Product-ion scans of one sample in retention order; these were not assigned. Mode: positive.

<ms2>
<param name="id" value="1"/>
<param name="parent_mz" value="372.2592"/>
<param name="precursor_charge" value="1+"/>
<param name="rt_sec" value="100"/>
<mz>117.096 117.965 133.086 177.112 268.979 285.009 286.010 300.062 327.201 356.069</mz>
<intensity>0.05 0.06 1.00 0.23 0.10 0.28 0.79 0.12 0.09 0.07</intensity>
</ms2>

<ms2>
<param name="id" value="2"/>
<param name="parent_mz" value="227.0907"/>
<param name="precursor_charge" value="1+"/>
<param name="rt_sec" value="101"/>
<mz>123.044 123.080 125.096 140.047 149.096 151.112 155.070 167.070 167.107 181.049 191.106 209.080 209.114 227.091</mz>
<intensity>0.11 0.10 0.06 0.45 0.05 0.06 0.80 0.07 0.05 1.00 0.06 0.32 0.08 0.13</intensity>
</ms2>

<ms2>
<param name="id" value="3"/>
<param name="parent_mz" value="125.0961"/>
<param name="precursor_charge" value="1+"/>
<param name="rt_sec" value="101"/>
<mz>105.070 107.086 109.065 125.096</mz>
<intensity>0.06 0.59 0.03 1.00</intensity>
</ms2>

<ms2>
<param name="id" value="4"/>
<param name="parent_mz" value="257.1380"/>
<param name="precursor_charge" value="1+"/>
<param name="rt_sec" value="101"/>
<mz>105.070 133.065 137.060 163.075 165.091 175.075 197.117 216.038 221.117 257.135</mz>
<intensity>0.13 0.63 1.00 0.09 0.32 0.06 0.07 0.08 0.06 0.29</intensity>
</ms2>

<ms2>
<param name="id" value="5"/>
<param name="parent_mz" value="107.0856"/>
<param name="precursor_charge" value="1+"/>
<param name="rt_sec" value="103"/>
<mz>105.070 107.086</mz>
<intensity>0.47 1.00</intensity>
</ms2>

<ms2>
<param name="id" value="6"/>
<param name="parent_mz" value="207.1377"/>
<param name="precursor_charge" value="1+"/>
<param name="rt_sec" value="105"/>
<mz>105.070 107.086 109.065 119.086 121.101 123.080 147.080 147.117 149.096 161.096 161.132 165.127 189.127 207.138</mz>
<intensity>0.08 0.15 0.07 0.10 0.11 0.26 0.07 0.11 1.00 0.07 0.13 0.13 0.17 0.77</intensity>
</ms2>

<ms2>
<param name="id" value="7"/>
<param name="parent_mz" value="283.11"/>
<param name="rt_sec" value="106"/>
<mz>265.141</mz>
<intensity>1.00</intensity>
</ms2>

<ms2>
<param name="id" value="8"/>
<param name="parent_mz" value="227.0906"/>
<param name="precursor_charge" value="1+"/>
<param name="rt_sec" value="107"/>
<mz>107.086 109.101 123.081 125.096 140.047 149.096 151.112 155.070 181.049 191.106 209.081 209.116 209.153 227.090</mz>
<intensity>0.20 0.21 0.41 0.31 0.42 0.24 0.25 0.82 1.00 0.22 0.33 0.41 0.21 0.32</intensity>
</ms2>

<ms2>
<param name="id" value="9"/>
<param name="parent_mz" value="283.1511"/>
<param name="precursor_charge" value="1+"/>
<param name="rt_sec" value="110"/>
<mz>265.141 283.151</mz>
<intensity>0.32 1.00</intensity>
</ms2>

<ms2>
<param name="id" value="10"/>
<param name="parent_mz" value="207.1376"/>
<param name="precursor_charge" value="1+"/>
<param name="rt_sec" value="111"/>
<mz>105.070 107.086 119.086 121.101 123.080 123.117 135.117 147.080 147.116 149.096 161.132 165.127 189.127 207.138</mz>
<intensity>0.08 0.18 0.13 0.13 0.36 0.05 0.05 0.06 0.13 1.00 0.13 0.14 0.21 0.75</intensity>
</ms2>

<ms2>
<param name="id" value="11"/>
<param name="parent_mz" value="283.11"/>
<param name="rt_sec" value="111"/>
<mz>265.141</mz>
<intensity>1.00</intensity>
</ms2>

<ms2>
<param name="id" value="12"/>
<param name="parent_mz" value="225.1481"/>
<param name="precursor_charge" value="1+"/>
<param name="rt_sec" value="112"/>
<mz>107.086 109.065 119.086 121.101 123.080 125.096 139.075 147.117 149.096 161.132 165.127 167.106 189.127 207.138</mz>
<intensity>0.40 0.27 0.47 0.62 1.00 0.28 0.24 0.29 0.91 0.41 0.39 0.31 0.28 0.94</intensity>
</ms2>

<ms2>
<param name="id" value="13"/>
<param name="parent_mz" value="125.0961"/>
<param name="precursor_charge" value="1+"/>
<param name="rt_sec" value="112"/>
<mz>105.070 107.086 109.065 125.096</mz>
<intensity>0.05 0.35 0.03 1.00</intensity>
</ms2>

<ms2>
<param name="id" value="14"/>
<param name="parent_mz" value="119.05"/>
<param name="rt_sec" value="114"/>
<mz>104.063 117.070 119.049</mz>
<intensity>0.02 0.11 1.00</intensity>
</ms2>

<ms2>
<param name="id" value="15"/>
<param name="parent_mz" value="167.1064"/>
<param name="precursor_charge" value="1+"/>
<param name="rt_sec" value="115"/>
<mz>105.034 105.070 107.086 109.065 121.065 121.101 123.081 125.096 131.085 139.112 149.023 149.060 149.096 167.106</mz>
<intensity>0.76 0.09 0.98 0.62 0.09 0.58 0.20 0.26 0.23 0.11 0.08 0.11 0.83 1.00</intensity>
</ms2>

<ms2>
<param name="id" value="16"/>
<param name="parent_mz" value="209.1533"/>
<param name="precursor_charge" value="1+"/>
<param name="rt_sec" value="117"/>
<mz>107.086 121.101 123.080 125.096 131.085 133.101 145.101 147.044 149.096 151.112 173.132 191.106 191.143 209.153</mz>
<intensity>0.60 0.47 0.90 0.52 0.68 0.60 0.40 0.61 1.00 0.86 0.41 0.45 0.49 0.78</intensity>
</ms2>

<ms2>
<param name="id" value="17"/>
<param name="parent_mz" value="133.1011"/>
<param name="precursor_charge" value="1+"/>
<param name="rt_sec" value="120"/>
<mz>105.070 131.085 133.101</mz>
<intensity>0.75 0.11 1.00</intensity>
</ms2>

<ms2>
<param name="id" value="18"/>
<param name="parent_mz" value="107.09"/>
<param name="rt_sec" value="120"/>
<mz>105.045 105.070</mz>
<intensity>0.05 1.00</intensity>
</ms2>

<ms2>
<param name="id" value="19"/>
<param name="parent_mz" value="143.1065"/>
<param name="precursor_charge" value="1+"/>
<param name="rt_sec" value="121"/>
<mz>101.096 107.086 120.024 125.096 143.106</mz>
<intensity>0.22 0.58 0.22 1.00 0.30</intensity>
</ms2>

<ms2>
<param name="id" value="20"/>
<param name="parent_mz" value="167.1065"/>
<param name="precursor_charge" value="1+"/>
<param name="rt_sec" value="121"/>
<mz>105.034 105.070 107.086 109.065 121.101 123.080 123.117 125.096 131.085 139.111 143.974 149.060 149.096 167.106</mz>
<intensity>0.52 0.13 0.98 0.60 0.61 0.22 0.08 0.27 0.22 0.09 0.06 0.07 0.84 1.00</intensity>
</ms2>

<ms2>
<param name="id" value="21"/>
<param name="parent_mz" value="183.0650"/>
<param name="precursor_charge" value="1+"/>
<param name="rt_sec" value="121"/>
<mz>113.964 123.044 140.047 155.070 183.065</mz>
<intensity>0.09 1.00 0.26 0.39 0.13</intensity>
</ms2>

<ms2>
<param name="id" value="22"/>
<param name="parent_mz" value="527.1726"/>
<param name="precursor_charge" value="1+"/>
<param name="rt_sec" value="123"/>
<mz>181.049 185.041 220.070 221.078 267.083 267.157 283.151 329.084 383.130 425.140 465.173 467.151 509.164 527.173</mz>
<intensity>0.02 0.04 0.04 0.06 0.05 0.02 0.02 0.19 0.11 0.03 0.27 0.15 0.03 1.00</intensity>
</ms2>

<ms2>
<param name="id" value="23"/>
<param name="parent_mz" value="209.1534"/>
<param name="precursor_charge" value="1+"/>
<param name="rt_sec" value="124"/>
<mz>107.086 121.101 123.081 125.096 131.085 133.101 139.112 149.096 151.112 153.091 163.148 173.132 191.143 209.153</mz>
<intensity>0.45 0.37 0.70 0.62 0.33 0.62 0.43 0.65 0.78 0.35 0.35 0.47 0.59 1.00</intensity>
</ms2>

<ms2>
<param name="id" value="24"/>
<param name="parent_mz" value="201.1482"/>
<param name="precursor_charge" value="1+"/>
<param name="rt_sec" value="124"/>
<mz>105.070 109.102 111.081 113.096 119.086 123.080 137.096 137.132 141.091 155.106 165.091 173.117 183.101 183.138</mz>
<intensity>0.24 1.00 0.20 0.50 0.86 0.56 0.84 0.25 0.30 0.55 0.32 0.35 0.38 0.49</intensity>
</ms2>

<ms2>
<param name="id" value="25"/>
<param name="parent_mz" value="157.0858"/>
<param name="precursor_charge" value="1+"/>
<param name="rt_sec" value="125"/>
<mz>111.081 121.065 121.101 129.091 139.075 139.111 142.078 157.085</mz>
<intensity>1.00 0.16 0.07 0.13 0.33 0.14 0.11 0.35</intensity>
</ms2>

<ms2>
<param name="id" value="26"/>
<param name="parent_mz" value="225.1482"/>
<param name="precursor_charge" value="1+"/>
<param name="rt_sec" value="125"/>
<mz>107.086 111.081 119.086 121.101 123.080 123.117 125.096 139.075 149.096 161.132 165.127 167.107 189.127 207.138</mz>
<intensity>0.31 0.28 0.47 0.55 0.69 0.33 0.33 0.46 0.74 0.38 0.30 0.29 0.37 1.00</intensity>
</ms2>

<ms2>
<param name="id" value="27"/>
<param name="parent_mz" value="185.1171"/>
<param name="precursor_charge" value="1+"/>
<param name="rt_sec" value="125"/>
<mz>105.070 107.086 109.065 121.101 123.117 125.060 125.096 131.086 139.112 149.096 153.054 154.062 167.106 185.116</mz>
<intensity>0.08 0.58 0.21 1.00 0.21 0.19 0.28 0.13 0.88 0.63 0.25 0.07 0.73 0.48</intensity>
</ms2>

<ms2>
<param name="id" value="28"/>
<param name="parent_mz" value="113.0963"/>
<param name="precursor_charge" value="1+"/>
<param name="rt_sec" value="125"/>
<mz>112.990 113.024 113.060 113.096</mz>
<intensity>0.04 0.15 0.77 1.00</intensity>
</ms2>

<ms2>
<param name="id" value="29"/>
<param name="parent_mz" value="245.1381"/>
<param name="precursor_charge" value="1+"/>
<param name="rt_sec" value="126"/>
<mz>107.086 109.101 121.101 125.096 135.080 143.106 153.091 163.111 171.101 189.112 227.128 245.138</mz>
<intensity>0.19 0.05 0.07 1.00 0.10 0.07 0.09 0.05 0.18 0.65 0.26 0.40</intensity>
</ms2>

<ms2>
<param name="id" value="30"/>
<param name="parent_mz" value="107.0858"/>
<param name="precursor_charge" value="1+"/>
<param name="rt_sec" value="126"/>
<mz>105.070 107.086</mz>
<intensity>0.44 1.00</intensity>
</ms2>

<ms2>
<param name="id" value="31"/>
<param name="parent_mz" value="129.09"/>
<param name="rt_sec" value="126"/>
<mz>101.060 111.081 129.091</mz>
<intensity>0.12 1.00 0.57</intensity>
</ms2>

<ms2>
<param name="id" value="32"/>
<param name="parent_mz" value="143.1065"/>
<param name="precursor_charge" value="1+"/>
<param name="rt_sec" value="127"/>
<mz>101.096 107.086 120.024 125.096 143.107</mz>
<intensity>0.24 0.48 0.16 1.00 0.25</intensity>
</ms2>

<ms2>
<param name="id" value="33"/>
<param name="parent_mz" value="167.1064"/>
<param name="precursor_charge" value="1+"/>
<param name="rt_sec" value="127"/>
<mz>105.034 105.070 107.086 109.065 121.101 123.081 125.060 125.096 131.086 139.112 149.024 149.059 149.096 167.106</mz>
<intensity>0.53 0.09 0.75 0.57 0.42 0.21 0.04 0.28 0.20 0.09 0.05 0.08 0.82 1.00</intensity>
</ms2>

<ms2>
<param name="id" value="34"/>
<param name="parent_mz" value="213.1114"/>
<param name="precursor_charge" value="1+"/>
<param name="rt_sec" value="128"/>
<mz>107.049 107.086 121.101 135.080 135.117 137.096 149.096 155.106 163.075 167.070 167.106 195.090 195.102 213.113</mz>
<intensity>0.33 0.17 0.21 0.20 0.17 0.18 0.22 0.15 0.36 1.00 0.15 0.13 0.21 0.39</intensity>
</ms2>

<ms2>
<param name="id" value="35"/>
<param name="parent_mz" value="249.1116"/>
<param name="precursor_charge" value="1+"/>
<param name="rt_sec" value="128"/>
<mz>121.101 129.070 131.085 159.080 161.096 171.080 175.096 187.075 189.091 191.106 204.078 231.052 231.101 249.111</mz>
<intensity>0.04 0.04 0.11 0.23 0.13 0.05 0.04 0.18 0.11 0.04 0.08 0.04 0.10 1.00</intensity>
</ms2>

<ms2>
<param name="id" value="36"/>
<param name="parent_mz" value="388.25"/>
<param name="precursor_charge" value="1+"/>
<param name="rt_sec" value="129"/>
<mz>133.086 177.112 214.048 231.054 232.057 249.065 250.068</mz>
<intensity>1.00 0.27 0.05 0.34 0.35 0.05 0.15</intensity>
</ms2>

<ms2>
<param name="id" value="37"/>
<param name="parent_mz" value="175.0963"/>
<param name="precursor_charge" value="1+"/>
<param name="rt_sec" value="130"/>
<mz>105.070 111.081 129.091 131.085 139.075 157.086 175.096</mz>
<intensity>0.05 1.00 0.19 0.08 0.23 0.85 0.76</intensity>
</ms2>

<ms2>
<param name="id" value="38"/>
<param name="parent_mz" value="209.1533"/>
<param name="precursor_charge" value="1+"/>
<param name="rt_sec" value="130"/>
<mz>107.086 109.065 109.101 121.101 123.080 125.096 131.085 133.101 149.096 151.112 153.091 177.054 191.106 209.153</mz>
<intensity>0.32 0.34 0.30 0.29 1.00 0.48 0.32 0.54 0.35 0.75 0.32 0.30 0.33 0.48</intensity>
</ms2>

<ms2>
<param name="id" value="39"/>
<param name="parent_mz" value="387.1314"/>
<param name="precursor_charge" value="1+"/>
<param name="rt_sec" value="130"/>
<mz>213.043 231.054 247.026 249.064 387.131</mz>
<intensity>0.18 1.00 0.11 0.39 0.06</intensity>
</ms2>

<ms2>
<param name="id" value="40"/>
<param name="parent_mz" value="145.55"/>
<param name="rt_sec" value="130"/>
<mz>104.009 118.065 122.019 143.001</mz>
<intensity>0.06 0.07 1.00 0.11</intensity>
</ms2>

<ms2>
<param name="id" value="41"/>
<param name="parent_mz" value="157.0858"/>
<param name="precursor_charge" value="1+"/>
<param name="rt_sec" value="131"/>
<mz>103.055 111.081 121.065 139.075 157.085</mz>
<intensity>0.04 1.00 0.23 0.17 0.14</intensity>
</ms2>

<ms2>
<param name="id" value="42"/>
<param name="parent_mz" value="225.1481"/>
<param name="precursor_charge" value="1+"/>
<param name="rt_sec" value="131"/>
<mz>107.086 111.081 119.086 121.101 123.080 125.096 137.096 147.117 149.096 161.096 165.127 167.107 189.127 207.138</mz>
<intensity>0.32 0.36 0.32 0.35 0.57 0.29 0.27 0.26 0.69 0.26 0.27 0.31 0.31 1.00</intensity>
</ms2>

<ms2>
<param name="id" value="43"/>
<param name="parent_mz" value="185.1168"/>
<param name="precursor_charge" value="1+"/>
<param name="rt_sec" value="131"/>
<mz>105.070 107.086 109.065 111.081 121.101 123.081 125.060 125.096 131.085 139.112 149.096 153.055 167.107 185.116</mz>
<intensity>0.09 0.45 0.07 0.05 0.76 0.06 0.06 0.38 0.20 1.00 0.48 0.07 0.32 0.69</intensity>
</ms2>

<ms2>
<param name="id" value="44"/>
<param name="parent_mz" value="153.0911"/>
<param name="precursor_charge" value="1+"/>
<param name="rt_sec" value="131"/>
<mz>107.049 107.086 109.065 109.101 111.044 111.081 117.070 121.029 125.060 125.096 135.044 135.080 135.117 153.091</mz>
<intensity>0.04 1.00 0.14 0.25 0.13 0.38 0.12 0.10 0.10 0.39 0.04 0.65 0.36 0.82</intensity>
</ms2>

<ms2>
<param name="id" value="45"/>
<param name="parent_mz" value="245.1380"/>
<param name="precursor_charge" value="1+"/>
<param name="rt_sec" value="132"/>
<mz>107.086 121.101 125.096 135.080 143.106 153.091 163.111 171.101 189.112 199.044 227.127 245.138</mz>
<intensity>0.20 0.07 1.00 0.11 0.06 0.07 0.06 0.21 0.68 0.04 0.28 0.39</intensity>
</ms2>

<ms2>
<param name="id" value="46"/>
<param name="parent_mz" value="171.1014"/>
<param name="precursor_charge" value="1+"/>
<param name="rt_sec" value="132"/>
<mz>101.096 107.086 109.065 109.102 111.044 111.081 125.096 135.080 135.117 139.039 143.107 153.091 153.127 171.100</mz>
<intensity>0.07 0.71 0.04 0.08 0.08 0.18 1.00 0.16 0.12 0.06 0.15 0.27 0.13 0.15</intensity>
</ms2>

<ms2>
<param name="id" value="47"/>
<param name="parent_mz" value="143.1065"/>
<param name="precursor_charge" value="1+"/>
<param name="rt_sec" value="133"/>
<mz>101.096 107.086 120.023 125.096 143.106</mz>
<intensity>0.13 0.47 0.06 1.00 0.16</intensity>
</ms2>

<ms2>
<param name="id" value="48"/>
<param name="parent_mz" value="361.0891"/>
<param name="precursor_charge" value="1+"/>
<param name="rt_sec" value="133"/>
<mz>137.060 147.044 151.076 163.075 167.070 169.026 181.049 189.090 197.042 215.052 233.045 241.056 343.080 361.088</mz>
<intensity>0.05 0.20 0.12 0.07 0.07 0.17 0.15 0.06 0.13 0.62 0.05 0.07 0.21 1.00</intensity>
</ms2>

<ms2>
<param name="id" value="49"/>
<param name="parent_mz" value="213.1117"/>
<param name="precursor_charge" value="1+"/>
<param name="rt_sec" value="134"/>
<mz>107.086 111.081 121.065 121.101 125.096 131.085 139.075 149.096 157.086 167.107 175.096 177.091 195.102 213.112</mz>
<intensity>0.10 0.18 0.05 0.28 0.06 0.12 0.06 0.18 0.18 0.16 0.21 0.06 0.12 1.00</intensity>
</ms2>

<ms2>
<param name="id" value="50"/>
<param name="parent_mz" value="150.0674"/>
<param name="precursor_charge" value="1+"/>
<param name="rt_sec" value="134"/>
<mz>105.963 116.966 122.019 122.032 122.105 132.089 139.982 144.962</mz>
<intensity>0.10 1.00 0.09 0.04 0.05 0.10 0.55 0.05</intensity>
</ms2>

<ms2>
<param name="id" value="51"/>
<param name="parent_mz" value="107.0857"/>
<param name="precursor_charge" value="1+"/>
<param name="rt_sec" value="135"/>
<mz>105.045 105.070 107.086</mz>
<intensity>0.03 0.39 1.00</intensity>
</ms2>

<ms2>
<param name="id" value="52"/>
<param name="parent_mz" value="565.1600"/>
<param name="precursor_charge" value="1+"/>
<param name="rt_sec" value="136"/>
<mz>295.059 307.059 325.070 337.070 349.070 361.071 379.081 391.081 397.091 403.081 409.091 427.102 433.091 445.090</mz>
<intensity>0.31 0.18 0.50 0.35 0.45 0.21 1.00 0.70 0.27 0.20 0.62 0.31 0.32 0.21</intensity>
</ms2>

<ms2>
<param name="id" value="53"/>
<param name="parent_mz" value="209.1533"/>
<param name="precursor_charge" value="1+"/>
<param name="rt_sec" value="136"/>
<mz>107.086 109.065 109.101 121.101 123.081 125.096 133.101 149.096 149.132 151.112 163.111 173.133 191.143 209.153</mz>
<intensity>0.25 0.21 0.18 0.27 1.00 0.45 0.47 0.22 0.20 0.73 0.19 0.21 0.22 0.34</intensity>
</ms2>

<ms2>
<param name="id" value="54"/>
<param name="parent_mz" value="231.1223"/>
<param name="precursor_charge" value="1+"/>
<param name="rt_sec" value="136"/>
<mz>107.086 111.081 121.101 125.096 131.085 139.112 149.012 149.096 157.086 167.106 175.096 195.101 213.111 231.122</mz>
<intensity>0.34 0.47 1.00 0.30 0.27 0.34 0.21 0.58 0.44 0.70 0.68 0.21 0.47 0.41</intensity>
</ms2>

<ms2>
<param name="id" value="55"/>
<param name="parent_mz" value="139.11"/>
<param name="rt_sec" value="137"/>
<mz>115.970 121.028 121.101 139.112</mz>
<intensity>0.29 1.00 0.12 0.33</intensity>
</ms2>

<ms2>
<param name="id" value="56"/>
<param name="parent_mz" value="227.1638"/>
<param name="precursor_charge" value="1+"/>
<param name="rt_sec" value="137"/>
<mz>107.086 109.101 121.101 123.080 125.096 127.112 133.101 149.132 151.112 163.112 173.132 189.112 191.143 209.153</mz>
<intensity>0.28 1.00 0.33 0.89 0.48 0.32 0.37 0.25 0.91 0.16 0.29 0.17 0.31 0.55</intensity>
</ms2>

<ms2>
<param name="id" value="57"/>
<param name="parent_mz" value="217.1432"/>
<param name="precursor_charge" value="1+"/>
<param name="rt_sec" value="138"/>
<mz>107.086 125.096 143.106 155.070 217.143</mz>
<intensity>0.36 0.65 0.08 0.06 1.00</intensity>
</ms2>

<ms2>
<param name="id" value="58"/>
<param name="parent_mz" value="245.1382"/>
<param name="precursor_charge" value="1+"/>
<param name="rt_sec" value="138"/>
<mz>107.086 109.101 121.101 125.096 135.081 139.112 143.107 153.091 163.112 171.101 189.112 227.059 227.127 245.138</mz>
<intensity>0.21 0.05 0.09 1.00 0.11 0.05 0.04 0.08 0.08 0.25 0.66 0.06 0.30 0.45</intensity>
</ms2>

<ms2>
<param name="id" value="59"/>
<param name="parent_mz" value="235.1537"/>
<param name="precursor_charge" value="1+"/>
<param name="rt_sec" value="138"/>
<mz>107.086 109.065 125.096 133.101 143.107 149.096 157.101 175.075 175.112 179.106 189.091 189.127 217.122 217.143</mz>
<intensity>0.32 0.05 1.00 0.05 0.16 0.08 0.08 0.19 0.10 0.08 0.05 0.09 0.13 0.41</intensity>
</ms2>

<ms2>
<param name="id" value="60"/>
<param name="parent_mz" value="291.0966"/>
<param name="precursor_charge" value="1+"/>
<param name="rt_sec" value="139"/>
<mz>130.065 132.081 146.060 159.091 170.060 184.075 185.071 187.087 188.070 200.070 201.102 227.081 245.092 268.054</mz>
<intensity>0.74 0.09 0.11 0.69 0.22 0.28 0.35 0.08 0.51 0.12 0.27 1.00 0.77 0.08</intensity>
</ms2>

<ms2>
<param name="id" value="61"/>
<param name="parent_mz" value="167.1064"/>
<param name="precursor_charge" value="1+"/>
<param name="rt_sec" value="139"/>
<mz>105.034 105.070 107.086 109.065 109.101 121.101 123.080 125.096 131.085 139.112 149.059 149.096 149.132 167.106</mz>
<intensity>1.00 0.08 0.46 0.15 0.06 0.46 0.06 0.11 0.14 0.09 0.08 0.37 0.08 0.42</intensity>
</ms2>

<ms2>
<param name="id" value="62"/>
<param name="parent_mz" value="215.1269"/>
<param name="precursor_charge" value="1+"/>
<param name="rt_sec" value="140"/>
<mz>105.070 107.086 109.065 109.101 123.117 127.112 133.101 137.096 151.112 155.107 161.096 179.106 197.117 215.127</mz>
<intensity>0.16 0.23 0.17 0.40 0.20 0.63 1.00 0.15 0.73 0.61 0.26 0.52 0.41 0.48</intensity>
</ms2>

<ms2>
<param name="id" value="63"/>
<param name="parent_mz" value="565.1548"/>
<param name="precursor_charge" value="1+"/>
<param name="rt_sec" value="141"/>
<mz>295.059 307.059 325.070 337.070 349.070 361.070 379.080 391.080 397.091 403.080 409.091 427.102 433.091 481.112</mz>
<intensity>0.31 0.23 0.59 0.38 0.48 0.22 1.00 0.93 0.20 0.20 0.83 0.42 0.34 0.21</intensity>
</ms2>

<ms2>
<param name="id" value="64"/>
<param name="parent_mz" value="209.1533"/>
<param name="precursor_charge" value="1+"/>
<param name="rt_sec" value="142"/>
<mz>107.086 109.065 109.101 121.101 123.080 125.096 133.101 149.096 151.076 151.112 153.091 173.132 191.143 209.153</mz>
<intensity>0.26 0.40 0.24 0.21 1.00 0.26 0.52 0.22 0.23 0.88 0.20 0.23 0.21 0.33</intensity>
</ms2>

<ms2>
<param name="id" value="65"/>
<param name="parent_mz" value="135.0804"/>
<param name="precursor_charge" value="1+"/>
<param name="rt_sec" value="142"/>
<mz>105.070 107.049 107.086 109.065 117.070 119.085 135.080</mz>
<intensity>0.10 0.11 1.00 0.05 0.16 0.05 0.96</intensity>
</ms2>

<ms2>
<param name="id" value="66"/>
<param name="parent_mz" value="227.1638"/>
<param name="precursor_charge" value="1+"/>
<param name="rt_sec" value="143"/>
<mz>107.086 109.101 121.101 123.080 125.096 127.075 127.112 133.101 149.132 151.112 169.122 173.132 191.143 209.153</mz>
<intensity>0.23 1.00 0.23 0.59 0.47 0.16 0.30 0.27 0.21 0.78 0.15 0.23 0.30 0.49</intensity>
</ms2>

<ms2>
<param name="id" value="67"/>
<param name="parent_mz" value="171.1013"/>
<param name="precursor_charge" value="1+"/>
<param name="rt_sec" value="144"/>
<mz>101.096 107.086 111.081 117.070 125.096 135.080 153.091</mz>
<intensity>0.05 0.69 0.07 0.04 1.00 0.13 0.05</intensity>
</ms2>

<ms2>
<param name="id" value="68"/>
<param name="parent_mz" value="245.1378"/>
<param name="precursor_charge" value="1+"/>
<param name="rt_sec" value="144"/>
<mz>107.086 121.101 125.096 135.080 135.116 139.112 143.106 153.091 163.112 171.101 189.112 227.059 227.127 245.138</mz>
<intensity>0.20 0.11 1.00 0.09 0.04 0.07 0.06 0.07 0.09 0.25 0.59 0.08 0.29 0.45</intensity>
</ms2>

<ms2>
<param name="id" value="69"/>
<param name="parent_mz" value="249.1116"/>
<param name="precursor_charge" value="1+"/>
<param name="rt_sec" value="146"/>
<mz>129.070 131.085 157.065 159.080 161.096 171.080 187.075 189.091 199.076 204.078 216.078 221.117 231.101 249.112</mz>
<intensity>0.07 0.11 0.05 0.26 0.09 0.06 0.26 0.13 0.04 0.13 0.04 0.05 0.11 1.00</intensity>
</ms2>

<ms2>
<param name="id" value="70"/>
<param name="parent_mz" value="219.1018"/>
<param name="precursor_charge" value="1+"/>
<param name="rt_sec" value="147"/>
<mz>105.034 109.101 131.085 155.106 157.065 159.080 163.027 169.064 173.117 174.067 175.075 189.091 201.091 219.101</mz>
<intensity>0.37 0.16 0.23 0.12 0.15 0.29 0.17 0.12 0.20 0.30 0.14 0.98 0.43 1.00</intensity>
</ms2>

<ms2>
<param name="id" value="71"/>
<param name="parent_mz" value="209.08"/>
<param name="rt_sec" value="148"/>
<mz>107.086 109.101 121.101 123.080 133.101 145.101 149.060 149.096 149.132 151.112 163.112 173.132 177.054 191.143</mz>
<intensity>0.27 0.30 0.23 1.00 0.49 0.18 0.18 0.19 0.24 1.00 0.17 0.24 0.21 0.30</intensity>
</ms2>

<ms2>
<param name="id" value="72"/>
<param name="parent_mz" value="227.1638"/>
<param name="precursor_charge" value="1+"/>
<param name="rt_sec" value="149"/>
<mz>107.086 109.101 121.101 123.080 125.096 127.112 133.101 149.132 151.112 167.143 169.122 173.132 191.143 209.153</mz>
<intensity>0.12 1.00 0.12 0.32 0.16 0.30 0.15 0.16 0.53 0.08 0.09 0.12 0.17 0.27</intensity>
</ms2>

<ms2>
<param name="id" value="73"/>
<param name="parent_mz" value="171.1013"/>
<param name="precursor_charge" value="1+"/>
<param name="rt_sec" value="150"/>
<mz>101.096 107.086 111.081 125.096 135.080</mz>
<intensity>0.08 0.67 0.08 1.00 0.12</intensity>
</ms2>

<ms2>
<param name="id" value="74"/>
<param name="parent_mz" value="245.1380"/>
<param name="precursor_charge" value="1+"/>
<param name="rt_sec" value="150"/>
<mz>107.086 109.101 121.101 125.096 135.080 139.112 143.106 153.091 163.111 171.101 189.112 227.059 227.127 245.138</mz>
<intensity>0.17 0.04 0.07 1.00 0.10 0.05 0.04 0.08 0.05 0.25 0.55 0.06 0.25 0.39</intensity>
</ms2>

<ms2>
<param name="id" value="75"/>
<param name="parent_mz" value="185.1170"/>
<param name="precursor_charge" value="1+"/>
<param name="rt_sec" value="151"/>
<mz>105.070 107.086 121.101 125.096 131.085 139.112 149.096 167.106 185.117</mz>
<intensity>0.06 0.24 0.41 0.23 0.12 1.00 0.34 0.15 0.39</intensity>
</ms2>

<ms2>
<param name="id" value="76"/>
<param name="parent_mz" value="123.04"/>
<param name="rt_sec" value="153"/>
<mz>105.034 105.070 117.966</mz>
<intensity>1.00 0.05 0.08</intensity>
</ms2>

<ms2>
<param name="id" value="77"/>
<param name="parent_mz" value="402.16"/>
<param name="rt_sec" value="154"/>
<mz>123.044 177.054 205.049 217.049 229.049 250.107 262.107 274.107 311.091 339.086 384.143</mz>
<intensity>0.11 0.26 0.72 0.06 0.07 1.00 0.17 0.05 0.13 0.06 0.07</intensity>
</ms2>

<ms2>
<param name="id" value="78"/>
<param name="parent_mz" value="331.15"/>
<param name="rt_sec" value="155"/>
<mz>137.060 149.060 151.075 157.065 163.075 189.091 195.080 223.075 227.106 253.086 253.122 255.101 285.111 287.127</mz>
<intensity>0.58 0.18 1.00 0.13 0.34 0.36 0.14 0.15 0.54 0.19 0.25 0.46 0.27 0.20</intensity>
</ms2>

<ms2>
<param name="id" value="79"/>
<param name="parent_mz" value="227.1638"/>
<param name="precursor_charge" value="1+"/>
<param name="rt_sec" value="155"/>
<mz>107.086 109.101 121.101 123.080 125.096 127.112 133.101 149.132 151.112 153.091 169.122 173.132 191.142 209.153</mz>
<intensity>0.08 0.26 0.08 0.29 1.00 0.09 0.14 0.09 0.39 0.07 0.06 0.12 0.11 0.27</intensity>
</ms2>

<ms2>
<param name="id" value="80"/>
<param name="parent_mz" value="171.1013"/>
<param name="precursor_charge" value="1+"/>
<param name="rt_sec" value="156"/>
<mz>101.096 107.086 111.080 125.096 135.080</mz>
<intensity>0.07 0.72 0.08 1.00 0.13</intensity>
</ms2>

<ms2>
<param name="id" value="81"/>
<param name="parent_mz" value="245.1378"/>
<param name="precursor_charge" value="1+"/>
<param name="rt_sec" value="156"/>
<mz>107.086 109.101 121.101 125.096 135.080 143.107 153.091 163.111 171.101 189.112 227.059 227.127 245.138</mz>
<intensity>0.22 0.04 0.06 1.00 0.12 0.05 0.09 0.05 0.27 0.56 0.04 0.29 0.43</intensity>
</ms2>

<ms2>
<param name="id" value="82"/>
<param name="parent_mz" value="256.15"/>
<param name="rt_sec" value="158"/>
<mz>105.034 134.031 143.036 145.017 149.060 152.041 163.028 171.049 181.038 221.117 227.059 238.144 239.127 245.069</mz>
<intensity>1.00 0.09 0.41 0.13 0.21 0.10 0.50 0.08 0.09 0.13 0.14 0.10 0.09 0.44</intensity>
</ms2>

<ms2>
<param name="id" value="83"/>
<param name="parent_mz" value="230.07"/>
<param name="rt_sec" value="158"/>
<mz>105.034 109.101 110.105 145.017 149.059 163.027 174.120 179.001 181.038 197.012 207.054 215.022</mz>
<intensity>1.00 0.12 0.24 0.05 0.16 0.30 0.07 0.08 0.07 0.36 0.15 0.14</intensity>
</ms2>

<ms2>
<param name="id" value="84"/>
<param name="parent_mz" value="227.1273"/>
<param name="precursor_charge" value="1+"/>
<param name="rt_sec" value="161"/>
<mz>107.086 109.101 111.080 121.101 125.096 135.080 135.117 143.106 153.091 163.111 171.101 189.112 227.127</mz>
<intensity>0.12 0.07 0.03 0.04 0.49 0.08 0.02 0.02 0.04 0.03 0.16 0.23 1.00</intensity>
</ms2>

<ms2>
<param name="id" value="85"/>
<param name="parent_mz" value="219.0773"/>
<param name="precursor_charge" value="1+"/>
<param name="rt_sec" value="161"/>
<mz>105.034 131.085 143.036 145.017 149.059 159.080 163.027 174.067 175.075 177.091 181.038 189.091 197.012 201.091</mz>
<intensity>1.00 0.05 0.09 0.09 0.12 0.07 0.44 0.07 0.04 0.04 0.07 0.24 0.05 0.11</intensity>
</ms2>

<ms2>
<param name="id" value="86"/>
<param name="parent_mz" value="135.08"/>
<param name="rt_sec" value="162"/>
<mz>105.070 107.049 107.086 109.065 115.054 117.070 135.080</mz>
<intensity>0.07 0.07 0.60 0.04 0.05 0.16 1.00</intensity>
</ms2>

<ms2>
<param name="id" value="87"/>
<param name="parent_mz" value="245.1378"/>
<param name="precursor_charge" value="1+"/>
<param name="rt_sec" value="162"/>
<mz>107.086 109.101 121.101 125.096 135.080 135.117 139.111 153.091 163.112 171.101 189.112 227.058 227.127 245.138</mz>
<intensity>0.18 0.05 0.12 1.00 0.10 0.05 0.07 0.08 0.08 0.28 0.53 0.09 0.30 0.44</intensity>
</ms2>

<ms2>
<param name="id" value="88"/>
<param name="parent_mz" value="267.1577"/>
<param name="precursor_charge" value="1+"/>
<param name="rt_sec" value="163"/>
<mz>121.101 123.080 125.060 141.091 149.096 163.111 167.106 189.127 191.106 207.138 209.117 231.137 249.148 267.156</mz>
<intensity>0.08 0.14 0.11 0.09 0.15 0.08 0.20 0.16 0.23 0.19 1.00 0.16 0.35 0.38</intensity>
</ms2>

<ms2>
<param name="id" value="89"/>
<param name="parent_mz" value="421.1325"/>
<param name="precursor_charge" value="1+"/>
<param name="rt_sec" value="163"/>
<mz>125.096 189.112 233.076 251.039 269.049 275.075 279.070 293.086 323.111 341.122 359.133 377.143 383.164 403.122</mz>
<intensity>0.12 0.08 0.17 0.11 0.37 0.06 0.09 0.31 0.28 0.44 1.00 0.70 0.35 0.10</intensity>
</ms2>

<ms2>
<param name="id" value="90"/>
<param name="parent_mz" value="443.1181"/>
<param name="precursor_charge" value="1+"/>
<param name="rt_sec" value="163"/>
<mz>105.034 123.044 149.059 187.008 220.992 233.078 247.008 273.023 291.034 295.101 303.070 339.091</mz>
<intensity>0.16 0.09 0.71 0.12 0.05 0.29 0.25 1.00 0.94 0.07 0.05 0.08</intensity>
</ms2>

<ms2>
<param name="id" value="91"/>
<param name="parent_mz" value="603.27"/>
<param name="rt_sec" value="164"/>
<mz>227.058 245.069 263.080 415.163</mz>
<intensity>0.10 0.81 0.50 1.00</intensity>
</ms2>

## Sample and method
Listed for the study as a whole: Homo sapiens, Felis catus
Instrument: qExactive
Run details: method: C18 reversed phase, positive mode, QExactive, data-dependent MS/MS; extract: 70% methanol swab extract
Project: Fermentation Festival Samples GNPS
MassIVE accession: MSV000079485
